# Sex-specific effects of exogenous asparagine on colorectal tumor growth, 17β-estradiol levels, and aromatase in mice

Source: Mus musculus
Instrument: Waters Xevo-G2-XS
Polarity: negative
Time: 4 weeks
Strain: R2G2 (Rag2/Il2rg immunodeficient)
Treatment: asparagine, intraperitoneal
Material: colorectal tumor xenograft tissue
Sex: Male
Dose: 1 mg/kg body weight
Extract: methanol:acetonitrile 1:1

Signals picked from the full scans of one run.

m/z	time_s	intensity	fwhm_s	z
248.971	36	7.5e3	6	-
145.050	36	3.7e3	5	-
1028.763	36	3.6e3	5	1
498.244	36	3.5e3	2	-
445.186	36	2.8e3	2	-
200.045	36	1.9e3	2	-
157.050	36	1.8e3	3	-
173.022	36	1.8e3	1	-
94.996	36	1.5e3	2	-
369.101	36	1.1e3	1	-
922.759	36	1.1e3	1	-
444.313	36	7.8e3	2	1
135.043	36	5.7e3	3	-
687.512	36	4.7e3	2	-
188.037	36	4.4e3	4	-
960.743	36	3.8e3	4	1
448.173	36	3.5e3	2	-
873.547	36	3.2e3	2	1
731.498	36	2.9e3	2	-
830.527	36	2.4e3	2	-
615.492	36	2.4e3	2	-
968.755	36	2.0e3	3	-
418.297	37	1.0e4	2	-
1002.750	37	4.8e3	4	1
421.402	37	3.9e3	2	-
988.764	37	3.8e3	3	1
1030.778	37	3.4e3	5	-
381.372	37	3.0e3	2	-
1014.787	37	2.7e3	4	1
385.308	37	2.7e3	2	-
128.940	37	2.4e3	3	-
115.074	37	2.4e3	2	-
178.024	37	1.9e3	3	-
1032.795	37	1.8e3	3	-
416.283	37	1.2e4	2	1
775.525	37	9.1e3	2	1
773.510	37	8.7e3	2	1
1004.764	37	8.2e3	3	1
171.137	37	8.1e3	2	-
180.032	37	7.1e3	3	-
353.341	37	6.1e3	2	-
361.308	37	6.0e3	2	-
721.632	37	4.3e3	1	-
771.493	37	4.1e3	2	-
988.771	37	4.0e3	4	-
964.772	37	3.6e3	6	1
432.220	37	3.6e3	3	-
719.613	37	3.2e3	1	-
963.756	37	3.1e3	9	-
227.200	37	2.9e3	4	-
991.781	37	2.7e3	9	1
274.110	37	2.6e3	2	-
423.421	37	2.1e3	2	-
978.752	37	8.3e3	3	1
839.535	37	7.0e3	2	1
1006.781	37	6.4e3	3	1
414.269	37	4.8e3	2	-
779.553	37	4.8e3	2	1
976.735	37	4.7e3	2	1
691.590	37	4.7e3	2	-
735.529	37	4.5e3	2	1
781.569	37	4.5e3	2	-
1018.710	37	3.5e3	2	-
778.541	37	3.3e3	3	-
936.737	37	3.2e3	4	1
770.531	37	3.1e3	2	-
874.820	37	2.4e3	1	-
159.066	37	2.1e3	5	-
685.521	38	1.1e4	2	1
199.132	38	9.5e3	2	-
663.546	38	7.5e3	2	-
721.479	38	7.3e3	2	-
980.763	38	6.6e3	3	1
868.771	38	5.7e3	2	1
665.568	38	5.7e3	1	-
287.077	38	4.3e3	3	-
952.737	38	4.2e3	2	1
978.880	38	3.7e3	3	1
684.504	38	3.3e3	1	-
846.787	38	3.2e3	3	-
938.753	38	2.6e3	6	-
768.513	38	2.3e3	3	-
667.567	38	2.3e3	3	-
980.891	38	2.2e3	1	-
665.350	38	1.8e3	2	-
131.034	38	1.4e3	2	-
228.068	38	1.2e4	2	-
254.981	38	1.0e4	6	-
859.558	38	8.0e3	2	1
613.518	38	7.1e3	1	-
812.540	38	6.7e3	3	-
575.354	38	4.9e3	1	-
715.524	38	4.1e3	2	-
829.544	38	3.5e3	1	-
669.579	38	2.9e3	2	-
714.511	38	2.9e3	3	-
858.548	38	2.9e3	2	-
814.554	38	2.6e3	4	-
1039.786	38	2.3e3	12	-
1031.780	38	2.0e3	4	-
